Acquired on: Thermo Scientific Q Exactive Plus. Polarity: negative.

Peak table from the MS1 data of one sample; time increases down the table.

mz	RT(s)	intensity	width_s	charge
254.0672	290	9.5e4	5	-
346.1255	290	8.2e4	6	1
365.0990	291	1.1e5	3	1
138.0197	292	5.9e5	4	1
94.0298	292	5.2e5	4	1
220.0365	292	9.9e4	4	-
241.0720	292	1.4e5	3	1
232.1191	292	1.0e6	4	1
189.0770	292	5.6e5	3	1
295.1147	292	1.7e5	4	1
377.1216	292	8.6e4	3	-
188.0354	293	9.3e5	3	1
144.0455	293	2.4e5	4	-
227.1039	294	7.8e5	5	1
176.0354	294	1.8e5	4	1
292.0863	294	2.0e5	3	1
261.1344	294	1.3e5	4	1
165.1034	295	2.0e5	3	1
253.1084	295	1.2e5	4	1
129.0506	296	1.2e5	8	-
249.0882	297	1.1e5	4	1
248.0601	297	9.5e4	4	-
129.0597	297	9.4e4	7	-
241.1083	298	3.2e5	4	1
325.0072	298	2.6e5	3	1
280.0827	298	1.1e5	3	1
303.0624	299	4.9e5	3	1
274.9862	299	1.2e5	7	1
197.0432	299	2.2e5	6	1
322.1046	299	1.3e5	3	1
214.0335	299	1.1e5	6	1
194.0460	299	9.9e4	4	-
319.9837	299	9.8e4	6	-
281.1007	299	9.7e4	4	-
291.9889	299	9.2e4	5	-
276.0990	299	8.7e4	3	1
254.1764	299	1.7e5	25	-
382.1144	300	1.3e5	4	1
384.2141	300	1.1e5	4	1
336.1201	300	1.1e5	3	1
399.1046	300	9.2e4	4	1
203.0926	300	8.4e4	5	-
293.1006	301	2.5e5	2	1
207.0334	301	8.9e4	3	-
233.1032	301	1.0e5	4	1
293.1508	302	8.8e4	3	1
216.1242	303	1.6e5	4	1
181.0508	304	4.2e5	4	1
239.1040	306	2.4e5	4	1
138.0561	306	2.0e5	4	1
347.0920	307	1.5e5	3	1
93.0346	308	8.4e5	4	1
112.9856	308	6.1e5	49	-
196.0617	308	3.8e5	4	1
263.1404	308	1.2e5	4	1
315.1452	309	2.4e5	4	-
305.0702	309	1.8e5	20	1
378.1407	309	1.2e5	4	1
350.1359	309	1.1e5	4	1
293.1145	310	7.2e5	3	1
153.0194	310	3.5e5	4	1
245.0127	310	3.1e5	3	1
235.0825	310	1.1e5	4	-
305.0780	311	1.0e6	3	1
320.1351	311	1.9e5	3	1
438.2246	311	1.6e5	3	1
408.1414	312	1.3e5	3	1
433.1141	313	3.0e5	5	1
189.0771	313	1.0e5	4	-
309.1193	314	2.8e5	3	1
745.2835	315	8.6e4	3	1
245.0933	316	2.5e5	5	1
254.0673	316	1.6e5	3	1
161.0820	316	1.4e5	3	-
316.1514	317	1.1e5	4	1
172.0981	318	5.5e5	5	1
243.1715	318	3.8e5	3	1
259.0725	318	3.4e5	3	1
342.1671	318	1.7e5	14	-
246.0443	318	9.9e4	5	1
112.9856	319	6.1e5	6	-
222.0773	319	1.4e5	4	-
358.1984	319	1.8e5	4	1
275.0233	319	1.3e5	4	-
284.1617	319	8.8e4	9	-
504.1778	320	1.3e5	21	1
285.0439	320	1.3e5	4	1
356.1828	320	9.7e4	11	1
336.1091	320	9.5e4	4	-
162.0562	321	5.7e5	4	1
267.0988	321	3.5e5	4	1
413.0991	321	2.5e5	4	1
242.0228	321	1.4e5	4	1
274.0335	321	1.3e5	4	-
291.0624	321	1.1e5	4	1
160.0405	321	1.0e5	4	-
305.9709	321	9.0e4	4	1
241.1196	322	4.8e5	4	1
323.1171	322	2.0e5	13	1
293.1508	325	1.8e5	3	1
230.1035	325	1.6e5	4	1
458.2620	325	8.2e4	3	1
190.0511	326	1.7e5	5	1
324.1090	326	5.3e5	4	1
181.0508	326	4.5e5	7	1
404.1714	326	4.3e5	3	1
215.0828	326	3.4e5	3	1
146.9660	326	2.6e5	8	-
312.1607	326	2.2e5	2	1
358.1661	326	1.1e5	2	1
510.2131	326	1.1e5	2	1
253.1083	326	1.1e5	3	1
316.1877	326	8.2e4	3	-
233.1031	327	1.4e5	3	-
286.1773	327	1.3e5	3	1
408.1776	327	1.2e5	3	1
220.0616	327	8.6e4	4	-
201.0770	328	1.9e5	4	1
472.2412	328	1.9e5	3	1
370.1618	328	1.2e5	4	1
214.0335	328	9.2e4	11	-
112.9856	328	6.7e5	9	1
196.0252	328	1.2e5	4	-
261.0881	329	6.4e5	4	1
274.9861	329	1.2e5	7	-
281.1006	329	8.7e4	5	-
245.0125	329	1.0e6	3	1
116.9285	329	5.5e5	45	-
197.0431	329	2.7e5	6	1
101.0607	329	2.0e5	5	-
341.9680	329	1.6e5	12	1
304.9783	329	1.1e5	6	-
313.9731	329	9.3e4	11	-
107.0502	330	2.6e5	4	1
307.0827	330	2.4e5	3	1
267.1351	330	2.2e5	4	-
219.0276	330	1.6e5	5	1
448.0097	330	1.5e5	4	1
569.1146	330	1.1e5	3	1
181.0143	331	1.1e5	3	-
289.1658	331	8.3e4	13	-
410.1821	332	4.0e5	3	1
131.0713	332	3.8e5	5	1
347.0919	332	2.9e5	3	1
318.1096	332	2.1e5	4	1
630.2562	332	1.1e5	3	1
399.0391	332	1.3e5	3	1
224.0566	332	2.2e5	4	1
332.1253	332	2.1e5	4	1
345.1863	332	9.1e4	4	-
343.1987	333	1.3e5	7	1
315.0546	333	1.7e5	5	1
259.0725	334	5.1e5	3	1
243.1715	336	4.4e5	3	1
331.1309	336	4.2e5	4	1
267.1290	337	2.3e5	4	-
275.1038	337	1.2e5	5	1
316.1878	337	1.1e5	3	-
245.1395	337	9.6e4	4	1
358.1984	338	3.3e5	6	1
301.1658	338	1.7e5	22	1
344.1827	338	6.1e5	3	1
203.0927	338	3.0e5	3	1
236.0930	338	1.3e5	3	1
312.1566	338	1.1e5	3	1
202.1087	339	1.7e5	4	1
143.0714	339	1.5e5	5	1
111.0815	339	9.1e4	5	-
236.0566	339	7.0e5	4	1
243.1239	339	4.5e5	7	1
263.1039	339	1.1e5	3	-
211.0250	340	2.3e5	3	1
261.1245	341	6.0e5	29	1
324.1090	341	2.1e5	3	1
233.0068	341	2.0e5	3	1
249.9971	341	1.2e5	4	1
356.2080	342	2.2e5	3	1
391.1372	342	1.2e5	3	1
353.1454	342	2.4e5	3	1
297.0858	342	1.1e5	4	1
161.0820	343	2.3e5	4	1
408.1777	343	1.3e5	3	1
300.1930	343	9.5e4	4	1
178.0511	343	9.5e4	4	-
247.1188	344	5.8e5	4	1
440.1827	344	2.4e5	3	1
179.0351	344	1.3e5	4	1
225.0769	344	8.2e4	4	-
112.9856	345	6.2e5	5	-
265.1196	345	8.7e4	5	1
181.0508	345	8.3e4	6	-
259.1189	346	3.1e5	5	1
149.0245	346	1.2e5	5	1
250.1087	346	1.0e5	4	1
241.1196	348	9.3e5	4	1
385.0600	348	2.5e5	3	1
304.1152	348	8.5e4	4	-
344.1828	348	1.2e6	4	1
285.1934	348	2.3e5	4	1
271.0826	348	1.5e5	4	1
255.1242	350	5.5e5	4	1
363.1202	350	3.3e5	3	1
318.1197	350	8.9e4	4	-
153.0195	352	2.0e5	4	1
112.9856	352	6.4e5	11	-
216.0303	352	3.3e5	13	1
227.1292	352	2.2e5	4	1
116.0505	352	9.9e4	17	-
254.0496	353	8.5e4	3	-
172.0981	354	4.1e5	5	1
137.0245	354	2.2e5	4	1
326.2087	354	8.5e4	3	1
307.0859	355	5.0e5	3	1
209.0457	355	8.7e4	4	-
376.1534	355	1.6e5	4	1
567.1734	355	1.6e5	3	1
137.0608	355	1.1e5	4	1
421.1366	355	8.9e5	3	1
438.1266	355	2.7e5	3	1
375.1310	355	2.2e5	3	1
255.0886	355	1.3e5	3	1
341.0674	356	4.1e5	3	1
157.0506	356	2.2e5	4	1
204.0701	356	8.2e5	3	1
397.1715	357	1.9e5	7	1
117.0557	357	1.5e5	6	-
112.9856	359	6.7e5	5	-
261.1344	359	1.2e5	3	1
220.0615	360	6.4e5	3	1
333.1344	360	4.4e5	3	1
232.0594	360	2.7e5	8	2
171.1027	360	1.3e5	3	-
396.1297	360	1.2e5	3	1
430.0929	360	1.2e5	4	1
189.1133	360	8.9e4	3	-
215.0926	360	1.0e6	4	1
331.1762	360	1.0e6	4	1
417.2492	360	8.8e5	3	1
571.3484	360	4.5e5	2	1
370.1870	360	2.8e5	4	1
321.1473	360	2.7e5	4	1
353.1582	360	2.2e5	4	1
116.9285	361	5.1e5	23	-
131.0659	361	1.3e5	2	-
257.1397	361	9.7e4	4	-
267.0875	361	4.1e5	3	1
243.1713	361	3.6e5	3	1
243.0808	362	4.2e5	3	-
319.0824	363	1.5e5	3	1
365.0878	363	1.4e5	3	1
112.9856	363	6.8e5	7	-
287.1035	364	1.8e5	3	1
222.0772	364	2.0e5	5	1
307.1221	365	1.1e5	3	-
241.1085	365	1.1e5	4	-
397.1714	366	2.3e5	3	1
250.0721	366	1.1e5	7	1
241.1194	367	7.4e5	4	1
275.9938	367	2.9e5	14	-
203.1289	367	2.3e5	4	1
363.0748	367	9.5e4	5	-
209.0455	367	9.4e4	5	-
163.0401	368	9.4e5	10	1
285.1319	368	6.5e5	4	1
263.1500	368	5.9e5	4	1
199.0588	368	5.3e5	15	-
316.0613	368	4.7e5	4	1
511.2195	368	2.5e5	3	1
230.9961	368	2.2e5	15	-
83.0502	368	8.5e4	4	-
269.1031	369	6.9e5	3	1
217.1081	369	2.6e5	4	-
287.0672	369	1.9e5	3	1
315.1086	369	1.1e5	3	-
401.1815	369	1.1e5	4	-
203.0926	370	3.3e5	3	1
112.9855	370	7.0e5	5	-
160.0404	370	1.1e5	4	-
519.2659	370	1.0e5	7	1
473.2239	371	1.7e5	3	1
378.1671	371	8.6e4	3	-
277.1558	372	1.2e5	3	-
432.9809	373	9.0e5	4	1
430.9840	373	7.8e5	3	1
300.1354	373	7.6e5	9	1
395.0071	373	7.4e5	3	1
480.0236	373	4.7e5	3	1
399.0009	373	2.3e5	3	1
509.0003	373	2.0e5	4	1
375.1086	373	1.7e5	3	1
829.0193	373	1.3e5	3	-
484.0172	373	1.3e5	4	1
559.0545	373	1.2e5	4	1
512.9431	373	1.2e5	4	1
831.0171	373	1.2e5	3	1
531.0797	373	9.6e5	3	1
227.1290	373	7.9e5	3	1
454.1980	373	1.4e5	5	1
436.9746	373	1.1e5	4	-
221.0456	374	5.3e5	4	1
222.0231	374	4.7e5	3	1
273.0882	374	1.7e5	3	1
431.2288	374	1.6e5	3	1
196.0616	374	8.3e4	4	-
263.1501	374	8.6e5	3	1
432.2139	374	2.1e5	4	1
362.1457	374	1.7e5	6	1
281.0668	374	1.7e5	3	1
359.2077	374	1.1e5	2	-
163.0401	375	9.9e5	6	-
285.1320	375	6.3e5	3	1
316.0614	375	4.5e5	3	1
283.1551	375	3.4e5	4	1
328.0620	375	2.7e5	4	1
113.0608	375	2.2e5	4	-
91.0553	375	1.4e5	16	-
297.0979	375	1.0e5	3	-
271.9995	375	1.0e5	6	-
249.0881	375	1.0e5	3	-
449.1476	375	8.7e4	3	-
353.1817	375	8.3e4	3	-
216.0490	375	2.5e5	5	-
505.1941	375	1.7e5	3	1
117.0557	375	1.6e5	105	-
239.0044	375	1.2e5	5	-
372.2140	375	1.1e5	4	-
116.9285	376	4.3e5	4	-
357.2144	376	8.4e4	3	-
206.0823	376	1.9e5	4	1
181.0507	376	1.6e5	3	1
333.1093	376	9.2e4	2	-
201.1133	377	6.7e5	4	1
238.0723	377	9.9e4	4	1
397.1868	378	1.1e5	2	1
441.1980	378	1.9e5	6	1
305.1066	378	1.7e5	3	1
209.0821	379	3.1e5	4	1
321.1458	380	2.3e5	5	1
377.1355	381	3.4e5	3	1
323.1350	381	1.2e5	3	1
116.9286	383	4.3e5	7	-
146.0613	383	4.3e5	4	1
258.0387	383	1.2e5	4	1
144.0456	383	9.0e4	5	-
182.0825	384	1.3e5	5	1
372.2143	384	1.0e5	4	1
230.1400	384	3.2e5	3	1
159.0664	385	1.4e5	4	1
164.0719	386	8.5e4	5	1
187.0073	386	2.3e5	4	1
378.1672	386	2.1e5	3	1
319.1303	386	1.1e5	6	1
563.2924	387	9.0e4	8	1
217.1084	388	1.1e5	6	1
377.1245	388	1.5e5	4	1
252.0340	388	1.4e5	3	1
339.0392	389	2.9e5	4	1
305.0670	389	9.8e4	5	1
517.2506	389	2.5e5	4	1
171.0665	389	8.8e4	5	-
203.1292	390	6.5e5	5	1
227.1292	390	3.2e5	4	1
361.1509	390	8.3e4	4	-
116.9286	390	4.5e5	9	-
358.1987	390	3.7e5	4	1
357.2147	390	1.4e5	6	1
404.0837	390	1.1e5	4	1
112.9856	391	7.4e5	35	-
230.1036	391	2.9e5	4	1
201.1135	392	2.3e5	4	1
239.0927	392	7.9e5	3	1
427.2338	392	1.2e5	3	-
295.1188	392	1.1e5	6	1
375.1091	393	2.2e5	5	1
179.0352	393	2.4e5	4	1
288.1091	393	1.2e5	6	1
383.0444	394	8.6e4	3	-
372.2143	394	1.5e5	3	1
330.2036	394	9.0e4	3	-
215.0928	395	2.0e5	10	1
172.0407	395	1.0e5	12	1
349.0657	395	8.2e4	4	1
287.1867	396	1.0e5	3	1
332.0755	396	1.0e5	3	1
300.1932	396	1.6e5	3	1
347.1172	396	8.9e4	3	1
247.1190	397	4.1e5	3	1
698.3370	397	2.4e5	3	1
485.2244	397	1.7e5	7	1
288.0881	397	1.0e5	3	1
253.1085	398	1.6e5	4	1
224.0931	398	1.2e5	6	1
252.0516	399	5.7e5	3	1
372.2029	399	1.5e5	4	1
244.0651	399	8.4e4	8	1
275.1041	400	1.7e5	4	1
250.1088	401	1.4e5	3	1
285.1711	402	7.6e5	3	1
310.1049	402	8.3e4	3	-
372.2142	403	3.2e5	3	1
